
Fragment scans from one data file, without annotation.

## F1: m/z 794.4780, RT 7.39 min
77.038  108
79.054  111
91.054  120
103.054  114
105.070  1000
106.073  91
115.054  83
117.070  58
119.085  121
120.093  466
121.096  53
